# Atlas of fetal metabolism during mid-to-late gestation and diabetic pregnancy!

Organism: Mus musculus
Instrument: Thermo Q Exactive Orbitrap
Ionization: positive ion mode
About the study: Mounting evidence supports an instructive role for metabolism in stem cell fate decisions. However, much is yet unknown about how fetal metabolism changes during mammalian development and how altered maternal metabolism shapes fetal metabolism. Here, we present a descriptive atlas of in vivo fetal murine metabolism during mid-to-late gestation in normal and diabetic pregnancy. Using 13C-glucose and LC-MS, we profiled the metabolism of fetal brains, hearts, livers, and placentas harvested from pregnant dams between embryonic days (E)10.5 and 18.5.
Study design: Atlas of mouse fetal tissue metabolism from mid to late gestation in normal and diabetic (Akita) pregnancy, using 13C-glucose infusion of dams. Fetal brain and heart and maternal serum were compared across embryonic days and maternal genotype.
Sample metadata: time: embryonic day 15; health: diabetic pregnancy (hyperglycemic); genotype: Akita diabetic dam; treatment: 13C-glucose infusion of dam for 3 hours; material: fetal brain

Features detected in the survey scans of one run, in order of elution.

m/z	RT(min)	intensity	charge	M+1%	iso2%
331.1718	0.23	4.7e3	-	-	-
212.1354	0.41	1.4e4	-	-	-
194.1282	0.41	4.5e3	-	-	-
205.1175	0.52	4.9e3	-	-	-
89.0711	0.52	4.6e3	-	-	-
215.1379	0.52	4.6e3	-	-	-
198.1481	0.52	4.0e3	-	-	-
257.0984	0.58	4.6e3	-	-	-
294.1319	0.58	4.4e3	-	-	-
212.0672	0.63	8.2e3	-	-	-
153.0500	0.69	5.1e3	-	-	-
134.0807	0.69	4.5e3	-	-	-
478.0262	0.69	4.3e3	-	-	-
309.1792	0.69	4.0e3	-	-	-
255.0680	0.75	5.4e3	-	-	-
241.1437	0.75	4.7e3	-	-	-
175.1070	0.75	4.3e3	-	-	-
438.0077	0.75	4.2e3	-	-	-
140.0700	0.75	4.2e3	-	-	-
280.1529	0.75	3.5e3	-	-	-
212.1389	0.81	9.7e3	-	-	-
166.0492	0.81	4.9e3	-	-	-
382.0385	0.81	4.3e3	-	-	-
271.1421	0.81	4.0e3	-	-	-
150.0756	0.86	4.8e3	-	-	-
191.1270	0.86	4.8e3	-	-	-
166.0638	0.86	4.6e3	-	-	-
230.1166	0.86	4.2e3	-	-	-
447.1583	0.86	3.9e3	-	-	-
645.1228	0.92	4.8e3	-	-	-
223.1680	0.92	4.2e3	-	-	-
212.0142	0.98	5.4e4	-	-	-
257.1514	0.98	3.3e4	-	-	-
391.9584	0.98	6.0e3	-	-	-
112.0504	0.98	4.4e3	-	-	-
215.1566	0.98	3.8e3	-	-	-
212.0612	1.03	6.9e4	-	-	-
234.1704	1.03	5.0e3	-	-	-
227.1628	1.03	5.0e3	-	-	-
234.0637	1.03	4.9e3	-	-	-
216.1950	1.03	4.7e3	-	-	-
177.1479	1.03	4.6e3	-	-	-
184.9653	1.03	4.6e3	-	-	-
299.1587	1.03	4.2e3	-	-	-
104.0742	1.09	5.6e3	-	-	-
210.0713	1.09	5.0e3	-	-	-
211.0662	1.09	4.6e3	-	-	-
229.1256	1.09	4.3e3	-	-	-
148.0339	1.09	3.9e3	-	-	-
246.1689	1.09	3.8e3	-	-	-
171.1198	1.15	7.5e3	-	-	-
236.0802	1.15	5.2e3	-	-	-
212.1266	1.20	7.0e4	-	-	-
194.1283	1.20	5.3e3	-	-	-
315.1567	1.26	1.7e5	-	-	-
212.1306	1.32	5.5e4	-	-	-
212.0613	1.36	7.5e4	-	-	-
752.5546	1.42	2.3e5	-	-	-
808.5098	1.42	1.8e5	-	-	-
744.5513	1.47	2.2e5	-	-	-
87.3990	1.47	2.2e5	-	-	-
89.7292	1.47	1.8e5	-	-	-
509.2768	1.47	1.8e5	-	-	-
762.5015	1.47	1.7e5	-	-	-
90.0656	1.47	1.7e5	-	-	-
716.5192	1.47	1.6e5	-	-	-
621.3074	1.47	1.5e5	-	-	-
540.4240	1.47	1.2e5	-	-	-
390.3194	1.51	2.3e5	-	-	-
364.3404	1.51	2.2e5	-	-	-
858.5960	1.51	2.2e5	-	-	-
71.0846	1.51	2.1e5	-	-	-
452.3925	1.51	2.0e5	-	-	-
792.5859	1.51	1.9e5	-	-	-
391.2824	1.51	1.9e5	-	-	-
86.7271	1.51	1.9e5	-	-	-
700.4888	1.51	1.8e5	-	-	-
85.3955	1.51	1.7e5	-	-	-
84.7313	1.51	1.7e5	-	-	-
676.4888	1.51	1.6e5	-	-	-
424.3614	1.51	1.6e5	-	-	-
570.4544	1.51	1.6e5	-	-	-
738.5031	1.51	1.6e5	-	-	-
72.0437	1.51	1.5e5	-	-	-
78.3908	1.51	1.4e5	-	-	-
78.6147	1.51	1.2e5	-	-	-
86.8386	1.51	1.0e5	-	-	-
84.0605	1.51	9.3e4	-	-	-
400.3040	1.56	2.3e5	-	-	-
297.2411	1.56	2.3e5	-	-	-
532.3830	1.56	2.2e5	-	-	-
916.5581	1.56	2.2e5	-	-	-
306.2985	1.56	2.1e5	-	-	-
308.2934	1.56	1.9e5	-	-	-
564.1940	1.56	1.8e5	-	-	-
320.3144	1.56	1.7e5	-	-	-
81.6167	1.56	1.6e5	-	-	-
794.5643	1.56	1.6e5	-	-	-
380.3350	1.56	1.6e5	-	-	-
81.6178	1.56	1.6e5	-	-	-
452.3196	1.56	1.5e5	-	-	-
732.7698	1.56	1.2e5	-	-	-
379.2464	1.56	1.0e5	-	-	-
170.1532	1.61	2.3e5	-	-	-
304.2468	1.61	2.0e5	-	-	-
210.1843	1.61	1.9e5	-	-	-
91.2857	1.61	1.8e5	-	-	-
496.4188	1.61	1.7e5	-	-	-
288.2519	1.61	1.6e5	-	-	-
91.2867	1.61	1.6e5	-	-	-
336.3246	1.61	1.5e5	-	-	-
576.4077	1.61	1.5e5	-	-	-
118.0649	1.61	1.2e5	-	-	-
97.1001	1.61	1.1e5	-	-	-
228.1949	1.66	2.3e5	-	-	-
199.1684	1.66	2.3e5	-	-	-
70.0649	1.66	2.2e5	-	-	-
356.2782	1.66	1.9e5	-	-	-
302.2441	1.66	1.8e5	-	-	-
81.0692	1.66	1.6e5	-	-	-
240.2312	1.66	1.6e5	-	-	-
341.2419	1.66	1.5e5	-	-	-
70.8196	1.66	1.4e5	-	-	-
141.1363	1.66	1.3e5	-	-	-
125.0957	1.66	1.2e5	-	-	-
292.2829	1.66	1.2e5	-	-	-
395.2986	1.66	1.2e5	-	-	-
433.3296	1.66	1.0e5	-	-	-
357.2366	1.71	2.1e5	-	-	-
308.2208	1.71	2.1e5	-	-	-
242.1740	1.71	1.8e5	-	-	-
334.2490	1.71	1.7e5	-	-	-
226.2155	1.71	1.5e5	-	-	-
326.2309	1.71	1.5e5	-	-	-
267.1214	1.71	1.4e5	-	-	-
307.2363	1.71	1.3e5	-	-	-
107.0854	1.71	1.2e5	-	-	-
341.3148	1.76	2.3e5	-	-	-
109.1010	1.76	2.1e5	-	-	-
398.3249	1.76	1.7e5	-	-	-
480.3064	1.76	1.7e5	-	-	-
198.1481	1.76	1.6e5	-	-	-
540.5520	1.76	1.6e5	-	-	-
326.2519	1.76	1.6e5	-	-	-
359.2526	1.76	1.5e5	-	-	-
172.1688	1.76	1.4e5	-	-	-
248.2440	1.76	1.4e5	-	-	-
557.5024	1.76	1.2e5	-	-	-
135.1163	1.76	1.2e5	-	-	-
255.1578	1.76	1.2e5	-	-	-
207.1582	1.76	1.1e5	-	-	-
454.2909	1.81	2.2e5	-	-	-
283.3287	1.81	2.0e5	-	-	-
241.1425	1.81	1.5e5	-	-	-
274.0828	1.81	1.5e5	-	-	-
273.2890	1.81	1.5e5	-	-	-
210.1479	1.81	1.5e5	-	-	-
200.1637	1.81	1.3e5	-	-	-
370.2935	1.81	1.3e5	-	-	-
278.1958	1.81	1.3e5	-	-	-
183.1009	1.85	2.1e5	-	-	-
193.1428	1.85	2.0e5	-	-	-
388.2524	1.85	1.9e5	-	-	-
237.1476	1.85	1.9e5	-	-	-
257.2214	1.85	1.6e5	-	-	-
266.2044	1.85	1.5e5	-	-	-
272.2572	1.85	1.4e5	-	-	-
274.1636	1.85	8.0e4	-	-	-
292.2107	1.90	1.9e5	-	-	-
343.2940	1.90	1.5e5	-	-	-
244.2262	1.90	1.4e5	-	-	-
226.1791	1.90	1.1e5	-	-	-
228.1586	1.90	1.0e5	-	-	-
280.3263	1.90	8.1e4	-	-	-
221.1688	1.95	2.2e5	-	-	-
169.0852	1.95	1.5e5	-	-	-
246.2416	1.95	1.4e5	-	-	-
186.1117	1.95	1.2e5	-	-	-
283.1570	1.95	1.1e5	-	-	-
200.1274	1.95	7.5e4	-	-	-
218.1378	2.00	2.1e5	-	-	-
139.1112	2.00	1.7e5	-	-	-
217.1061	2.00	1.7e5	-	-	-
276.1796	2.00	1.7e5	-	-	-
282.2391	2.00	1.6e5	-	-	-
171.1009	2.00	1.5e5	-	-	-
280.3879	2.00	1.4e5	-	-	-
216.1587	2.00	1.3e5	-	-	-
305.2629	2.00	9.4e4	-	-	-
280.2961	2.00	9.1e4	-	-	-
314.1452	2.00	6.5e4	-	-	-
152.0467	2.05	1.0e5	-	-	-
125.0706	2.05	1.0e5	-	-	-
328.3389	2.05	8.4e4	-	-	-
192.1905	2.10	1.4e5	-	-	-
194.1168	2.10	1.4e5	-	-	-
146.1169	2.10	1.1e5	-	-	-
376.3402	2.10	1.1e5	-	-	-
251.1016	2.10	8.3e4	-	-	-
381.2959	2.10	7.6e4	-	-	-
401.3357	2.10	6.7e4	-	-	-
101.0710	2.10	4.3e4	-	-	-
189.1307	2.10	4.1e4	-	-	-
359.3138	2.10	3.8e4	-	-	-
172.1154	2.16	1.8e5	-	-	-
151.0959	2.16	1.3e5	-	-	-
462.2960	2.16	1.1e5	-	-	-
304.2102	2.16	8.6e4	-	-	-
171.1198	2.16	5.9e4	-	-	-
168.1224	2.21	8.5e4	-	-	-
130.0859	2.21	6.3e4	-	-	-
174.0213	2.21	6.1e4	-	-	-
280.1361	2.21	5.4e4	-	-	-
172.1518	2.21	5.1e4	-	-	-
173.1279	2.27	1.4e5	-	-	-
100.0758	2.27	6.7e4	-	-	-
579.3660	2.27	6.4e4	-	-	-
162.1118	2.27	5.6e4	-	-	-
445.1628	2.27	4.9e4	-	-	-
155.0809	2.27	4.9e4	-	-	-
187.0958	2.27	3.1e4	-	-	-
234.1326	2.32	1.3e5	-	-	-
136.0612	2.32	7.7e4	-	-	-
154.0438	2.32	3.4e4	-	-	-
86.0603	2.37	9.4e4	-	-	-
509.1825	2.37	8.8e4	1	32	-
236.0720	2.37	4.7e4	-	-	-
212.0742	2.37	3.8e4	-	-	-
157.0853	2.37	3.3e4	-	-	-
208.0962	2.37	2.3e4	-	-	-
244.1169	2.37	2.2e4	-	-	-
282.3440	2.42	4.4e4	-	-	-
150.0577	2.48	6.0e4	-	-	-
161.0915	2.48	5.0e4	-	-	-
476.1653	2.48	3.7e4	-	-	-
213.1116	2.48	2.2e4	-	-	-
189.1479	2.48	1.9e4	-	-	-
160.0962	2.53	1.4e5	-	-	-
123.0395	2.53	1.1e5	-	-	-
404.3253	2.53	1.0e5	1	21	-
154.0492	2.53	9.2e4	-	-	-
123.0181	2.53	7.7e4	-	-	-
123.0502	2.53	6.7e4	-	-	-
127.0499	2.53	6.1e4	-	-	-
243.0964	2.53	4.4e4	-	-	-
244.9963	2.53	3.1e4	-	-	-
123.0610	2.53	3.1e4	-	-	-
609.3422	2.53	2.9e4	-	-	-
123.0362	2.53	2.6e4	-	-	-
124.0521	2.58	6.8e4	-	-	-
170.0918	2.58	5.6e4	-	-	-
136.0387	2.58	3.7e4	-	-	-
177.0651	2.58	3.3e4	-	-	-
123.0405	2.63	1.1e5	-	-	-
123.0195	2.63	7.9e4	-	-	-
123.0505	2.63	5.2e4	-	-	-
146.0716	2.63	3.2e4	-	-	-
332.3296	2.63	2.4e4	-	-	-
167.0920	2.63	2.1e4	-	-	-
123.0484	2.63	2.0e4	-	-	-
286.0225	2.63	1.7e4	-	-	-
262.0228	2.69	1.2e5	-	-	-
123.0700	2.69	9.5e4	-	-	-
380.0852	2.69	4.5e4	-	-	-
154.9895	2.69	3.5e4	-	-	-
210.0788	2.69	1.7e4	-	-	-
250.0923	2.74	2.1e5	1	11	-
147.0758	2.74	5.3e4	-	-	-
205.1258	2.74	1.4e4	-	-	-
146.0265	2.79	1.2e5	-	-	-
174.0754	2.79	7.9e4	-	-	-
156.1014	2.79	6.6e4	-	-	-
157.0966	2.79	2.5e4	-	-	-
274.1748	2.79	1.9e4	-	-	-
280.1615	2.79	1.6e4	-	-	-
235.1361	2.79	1.5e4	-	-	-
212.1267	2.85	1.0e5	-	-	-
209.0681	2.85	4.5e4	-	-	-
142.0858	2.85	4.5e4	-	-	-
260.1594	2.85	2.0e4	-	-	-
115.0500	2.85	2.0e4	-	-	-
159.0758	2.85	1.7e4	-	-	-
169.0965	2.85	1.3e4	-	-	-
250.0498	2.90	1.9e5	1	8	-
189.1227	2.90	3.9e4	-	-	-
232.1438	2.90	3.1e4	-	-	-
143.0809	2.90	2.4e4	-	-	-
266.1375	2.90	2.0e4	-	-	-
118.1224	2.90	1.5e4	-	-	-
269.1484	2.90	1.5e4	-	-	-
269.1596	2.90	1.4e4	-	-	-
180.0438	2.90	1.2e4	-	-	-
286.1020	2.95	1.2e5	-	-	-
150.0544	2.95	8.8e4	-	-	-
282.2296	2.95	4.9e4	-	-	-
304.2984	2.95	4.6e4	-	-	-
148.1326	2.95	4.1e4	-	-	-
154.0606	2.95	3.5e4	-	-	-
219.1330	2.95	3.5e4	-	-	-
297.1430	2.95	3.2e4	-	-	-
232.1414	2.95	3.2e4	-	-	-
241.1036	2.95	3.2e4	-	-	-
170.0806	2.95	3.2e4	-	-	-
232.0612	2.95	2.8e4	-	-	-
140.0337	2.95	1.7e4	-	-	-
85.0279	2.95	1.4e4	-	-	-
236.1668	3.00	8.0e4	-	-	-
113.0345	3.00	4.0e4	-	-	-
462.1495	3.00	3.2e4	-	-	-
229.0811	3.00	2.8e4	-	-	-
377.1438	3.00	2.5e4	-	-	-
219.0177	3.00	2.5e4	-	-	-
279.1324	3.00	2.3e4	-	-	-
316.1489	3.00	1.7e4	-	-	-
110.0712	3.00	1.4e4	-	-	-
243.1362	3.00	1.3e4	-	-	-
248.1118	3.00	1.3e4	-	-	-
240.1009	3.06	1.0e5	-	-	-
116.0704	3.06	7.7e4	-	-	-
309.3248	3.06	7.4e4	1	24	-
169.0602	3.06	5.7e4	-	-	-
220.1264	3.06	4.7e4	-	-	-
208.1899	3.06	3.4e4	-	-	-
232.1912	3.06	3.4e4	-	-	-
168.1013	3.06	3.2e4	-	-	-
256.0579	3.06	3.1e4	-	-	-
203.1019	3.06	2.6e4	-	-	-
117.0545	3.06	1.3e4	-	-	-
283.1024	3.11	2.0e5	1	11	-
312.1287	3.11	1.1e5	-	-	-
206.0803	3.11	9.5e4	-	-	-
188.0911	3.11	3.5e4	-	-	-
220.1610	3.11	2.7e4	-	-	-
164.0911	3.11	2.2e4	-	-	-
219.0791	3.11	1.7e4	-	-	-
250.1275	3.11	1.7e4	-	-	-
238.1791	3.11	1.4e4	-	-	-
287.1054	3.11	1.3e4	-	-	-
237.1224	3.11	1.3e4	-	-	-
225.0895	3.11	1.2e4	-	-	-
113.0708	3.11	1.2e4	-	-	-
151.0609	3.17	1.3e5	-	-	-
276.1793	3.17	1.3e5	-	-	-
258.0726	3.17	1.3e5	-	-	-
212.1294	3.17	9.2e4	-	-	-
232.1169	3.17	3.9e4	-	-	-
264.0806	3.17	3.5e4	-	-	-
329.0034	3.17	2.7e4	-	-	-
261.0273	3.17	2.4e4	-	-	-
254.1009	3.17	2.4e4	-	-	-
305.0842	3.17	2.0e4	-	-	-
227.1015	3.17	1.8e4	-	-	-
241.0921	3.17	1.3e4	-	-	-
174.1271	3.17	1.2e4	-	-	-
272.1488	3.17	1.2e4	-	-	-
122.0810	3.17	1.1e4	-	-	-
150.1200	3.17	1.1e4	-	-	-
220.0823	3.22	1.4e5	-	-	-
461.2084	3.22	1.1e5	1	25	-
453.1855	3.22	9.8e4	1	20	-
324.0899	3.22	7.4e4	-	-	-
165.0856	3.22	5.7e4	-	-	-
224.0907	3.22	3.0e4	-	-	-
245.1172	3.22	2.5e4	-	-	-
135.0299	3.22	2.5e4	-	-	-
98.0231	3.22	2.4e4	-	-	-
239.0632	3.22	2.1e4	-	-	-
220.1345	3.22	2.0e4	-	-	-
219.0879	3.22	2.0e4	-	-	-
167.0809	3.22	1.6e4	-	-	-
223.1243	3.22	1.6e4	-	-	-
274.1637	3.22	1.6e4	-	-	-
265.1746	3.22	1.6e4	-	-	-
226.1063	3.22	1.4e4	-	-	-
247.1168	3.22	1.4e4	-	-	-
151.0860	3.22	1.3e4	-	-	-
184.0575	3.22	1.2e4	-	-	-
220.1058	3.27	1.2e5	-	-	-
220.0321	3.27	8.9e4	-	-	-
281.2937	3.27	5.7e4	-	-	-
220.1026	3.27	3.8e4	-	-	-
220.0994	3.27	2.4e4	-	-	-
212.0662	3.27	2.2e4	-	-	-
242.0860	3.27	1.3e4	-	-	-
220.0276	3.33	7.8e4	-	-	-
150.1119	3.33	5.5e4	-	-	-
346.0718	3.33	2.3e4	-	-	-
134.0596	3.33	2.0e4	-	-	-
173.0915	3.33	1.8e4	-	-	-
405.1976	3.33	1.5e4	-	-	-
186.1231	3.33	1.3e4	-	-	-
246.1133	3.38	1.1e5	-	-	-
217.0812	3.38	1.0e5	-	-	-
154.9896	3.38	2.9e4	-	-	-
323.0938	3.38	1.9e4	-	-	-
232.2474	3.38	1.9e4	-	-	-
191.1020	3.38	1.4e4	-	-	-
191.0477	3.38	1.4e4	-	-	-
227.0883	3.38	1.3e4	-	-	-
187.1071	3.38	1.1e4	-	-	-
